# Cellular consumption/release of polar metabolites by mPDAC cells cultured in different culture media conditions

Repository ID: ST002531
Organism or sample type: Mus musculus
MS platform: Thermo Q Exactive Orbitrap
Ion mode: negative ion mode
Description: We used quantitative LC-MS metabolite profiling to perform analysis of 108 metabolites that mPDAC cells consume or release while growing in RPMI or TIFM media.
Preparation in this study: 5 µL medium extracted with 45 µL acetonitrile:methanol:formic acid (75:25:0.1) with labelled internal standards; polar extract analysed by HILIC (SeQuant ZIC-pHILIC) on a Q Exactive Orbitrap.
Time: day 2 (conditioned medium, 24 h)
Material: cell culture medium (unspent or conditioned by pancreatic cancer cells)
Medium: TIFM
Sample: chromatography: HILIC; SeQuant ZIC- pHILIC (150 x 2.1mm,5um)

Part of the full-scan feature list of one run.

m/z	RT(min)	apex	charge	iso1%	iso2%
104.000	5.63	1.4e6	-	-	-
96.971	5.63	5.0e5	-	-	-
107.054	5.65	3.9e5	-	-	-
148.072	5.69	1.5e6	-	-	-
142.052	5.69	1.2e6	1	7	-
100.987	5.69	4.3e5	-	-	-
272.885	5.71	5.1e5	-	-	-
96.971	5.71	4.5e5	-	-	-
116.929	5.73	6.5e5	-	-	-
148.072	5.75	1.6e6	-	-	-
94.051	5.77	1.8e6	-	-	-
142.052	5.77	1.3e6	1	6	-
172.959	5.77	1.0e6	-	-	-
120.047	5.77	3.3e5	-	-	-
103.041	5.79	1.8e6	1	4	-
107.054	5.81	1.3e6	-	-	-
104.000	5.83	1.4e6	-	-	-
94.981	5.85	5.6e6	-	-	-
89.025	5.87	8.2e5	-	-	-
140.049	5.89	4.3e5	-	-	-
293.054	5.89	3.9e5	1	10	-
157.014	5.89	3.2e5	1	9	-
135.032	5.91	1.4e7	1	5	-
92.035	5.91	7.6e5	-	-	-
89.025	5.93	5.5e6	-	-	-
92.035	6.05	1.6e7	-	-	-
89.025	6.07	8.3e7	1	0	-
94.981	6.07	6.1e6	-	-	-
288.988	6.07	8.6e5	-	-	-
366.966	6.07	3.6e5	1	19	-
304.055	6.07	2.6e5	-	-	-
270.977	6.09	6.9e5	-	-	-
221.014	6.11	9.6e5	-	-	-
224.024	6.11	3.4e5	-	-	-
130.088	6.15	1.7e7	1	5	-
89.032	6.15	5.2e5	-	-	-
211.010	6.15	2.8e5	-	-	-
92.035	6.17	4.3e7	-	-	-
89.022	6.17	1.2e6	-	-	-
89.021	6.17	5.4e5	-	-	-
89.020	6.17	3.1e5	-	-	-
190.054	6.18	1.6e7	1	3	1
193.064	6.18	1.6e6	-	-	-
89.016	6.18	8.0e5	-	-	-
192.067	6.18	4.0e5	-	-	-
187.043	6.20	3.5e7	1	6	1
186.047	6.20	8.5e6	1	2	24
189.057	6.20	3.4e6	-	-	-
115.022	6.22	8.6e5	-	-	-
133.032	6.22	4.4e5	-	-	-
89.025	6.24	1.9e8	1	3	1
92.035	6.26	4.4e7	1	0	-
90.029	6.30	4.6e6	-	-	-
89.030	6.30	3.2e5	-	-	-
92.035	6.32	3.4e7	1	0	-
89.018	6.34	2.6e5	-	-	-
92.035	6.38	2.6e7	1	0	-
123.990	6.38	7.9e5	-	-	-
146.967	6.40	2.4e6	-	-	-
94.981	6.44	5.5e6	-	-	-
89.025	6.46	4.7e7	-	-	-
92.035	6.46	1.2e7	-	-	-
313.933	6.50	4.0e5	-	-	-
130.088	6.52	6.6e6	-	-	-
235.955	6.56	3.3e6	-	-	-
236.955	6.56	3.0e5	-	-	-
130.088	6.62	8.7e6	1	6	-
96.971	6.62	5.2e5	-	-	-
84.010	6.64	1.7e6	-	-	-
178.074	6.68	1.7e6	1	7	1
133.053	6.68	1.6e6	-	-	-
116.073	6.68	6.7e5	1	5	-
271.064	6.70	7.3e5	1	11	-
94.981	6.72	6.2e6	-	-	-
267.076	6.72	1.2e6	1	11	-
100.986	6.72	4.6e5	-	-	-
94.981	6.78	6.1e6	-	-	-
104.000	6.78	1.5e6	1	5	-
133.053	6.80	5.5e6	-	-	-
96.971	6.80	5.0e5	-	-	-
187.043	6.82	5.6e5	-	-	-
322.012	6.82	2.9e5	1	11	12
84.010	6.84	1.7e6	-	-	-
148.045	6.89	3.5e6	1	5	4
184.074	6.91	4.0e5	1	7	-
203.084	6.93	1.1e6	1	12	-
133.053	6.97	1.3e7	-	-	-
104.000	6.97	1.5e6	-	-	-
155.011	7.07	2.3e6	-	-	-
84.010	7.07	1.8e6	-	-	-
128.031	7.07	3.3e5	-	-	-
111.021	7.13	3.1e5	-	-	-
128.036	7.17	5.1e7	1	5	-
133.053	7.17	2.5e7	1	0	-
94.981	7.17	3.8e6	-	-	-
89.025	7.17	2.2e6	-	-	-
91.004	7.19	4.8e6	-	-	-
242.080	7.19	3.3e5	-	-	-
132.050	7.21	7.7e5	-	-	-
128.032	7.21	4.2e5	-	-	-
128.041	7.21	3.6e5	-	-	-
262.097	7.23	5.9e5	1	6	-
257.080	7.23	5.8e5	-	-	-
307.020	7.25	1.2e6	-	-	-
302.003	7.27	2.5e6	1	9	2
140.987	7.33	8.2e5	-	-	-
91.004	7.35	8.4e6	1	2	1
84.010	7.37	1.9e6	-	-	-
91.004	7.39	8.4e6	1	2	1
187.074	7.39	6.1e5	1	8	-
272.885	7.41	4.3e5	-	-	-
144.031	7.43	5.1e5	1	4	-
239.061	7.43	4.7e5	1	7	5
218.965	7.43	4.2e5	-	-	-
146.047	7.43	3.3e5	1	8	-
94.981	7.47	5.3e6	-	-	-
104.000	7.49	1.2e6	-	-	-
197.105	7.49	2.8e5	-	-	-
194.908	7.51	1.8e6	-	-	-
235.956	7.51	5.1e5	-	-	-
195.907	7.51	2.7e5	-	-	-
116.929	7.53	4.9e5	-	-	-
173.959	7.55	2.9e5	1	15	-
172.959	7.57	3.1e6	-	-	-
96.971	7.57	4.3e5	-	-	-
232.927	7.59	4.2e5	-	-	-
290.039	7.65	2.7e5	-	-	-
116.073	7.69	7.1e6	1	5	-
84.010	7.69	2.2e6	-	-	-
121.089	7.69	2.7e5	-	-	-
94.981	7.75	7.3e6	-	-	-
214.024	7.79	2.7e5	1	8	-
151.027	7.81	1.9e7	1	5	-
303.062	7.81	8.5e5	1	13	-
324.994	7.85	2.8e5	1	13	7
114.057	7.87	6.1e5	-	-	-
187.099	7.95	4.4e5	1	10	-
104.000	7.99	1.7e6	-	-	-
181.102	7.99	5.8e5	-	-	-
114.057	8.03	5.4e6	1	5	-
119.074	8.03	2.8e6	-	-	-
338.032	8.03	8.4e5	1	11	6
271.143	8.05	3.5e5	-	-	-
156.079	8.07	8.4e7	-	-	-
321.165	8.09	2.8e5	-	-	-
156.072	8.11	1.1e6	-	-	-
259.057	8.11	4.3e5	-	-	-
256.005	8.11	4.1e5	-	-	-
156.069	8.11	3.4e5	-	-	-
94.981	8.13	1.1e7	-	-	-
116.929	8.13	5.5e5	-	-	-
202.085	8.13	4.4e5	-	-	-
199.085	8.13	4.2e5	-	-	-
219.075	8.15	1.6e6	-	-	-
313.166	8.15	1.5e6	-	-	-
156.079	8.17	1.3e8	1	0	1
321.152	8.17	6.5e7	1	1	2
320.156	8.17	1.5e7	-	-	-
155.076	8.17	4.0e6	-	-	-
192.056	8.17	3.4e6	-	-	-
194.053	8.17	1.2e6	-	-	-
182.076	8.17	1.1e6	-	-	-
486.224	8.17	1.0e6	-	-	-
178.061	8.17	6.6e5	-	-	-
485.228	8.17	5.1e5	-	-	-
478.238	8.17	4.9e5	-	-	-
138.069	8.17	3.9e5	-	-	-
216.046	8.17	3.4e5	-	-	-
105.039	8.17	3.1e5	-	-	-
260.054	8.19	1.8e6	-	-	-
319.152	8.19	9.7e5	-	-	-
92.035	8.19	5.3e5	-	-	-
181.079	8.19	2.8e5	-	-	-
394.213	8.19	2.8e5	-	-	-
156.073	8.21	1.3e6	-	-	-
337.155	8.21	7.5e5	1	10	-
156.096	8.21	3.4e5	-	-	-
399.130	8.21	3.0e5	-	-	-
74.024	8.21	2.6e5	-	-	-
156.086	8.23	6.7e5	-	-	-
270.092	8.25	3.6e6	1	4	-
180.068	8.25	2.1e6	1	12	-
105.020	8.25	1.4e6	-	-	-
269.096	8.25	8.9e5	-	-	-
94.981	8.27	1.2e7	-	-	-
84.010	8.27	2.5e6	-	-	-
262.107	8.27	3.1e5	-	-	-
170.998	8.31	3.9e5	-	-	-
84.010	8.34	2.5e6	-	-	-
338.032	8.34	1.3e6	1	12	5
337.036	8.34	2.7e5	-	-	-
194.908	8.42	1.1e6	-	-	-
76.971	8.42	3.1e5	-	-	-
100.986	8.44	4.7e5	-	-	-
94.981	8.46	1.1e7	1	0	-
182.966	8.46	1.9e6	-	-	-
222.100	8.46	6.0e5	1	10	-
95.981	8.46	4.8e5	-	-	-
154.949	8.52	4.5e5	-	-	-
172.959	8.54	6.2e6	-	-	-
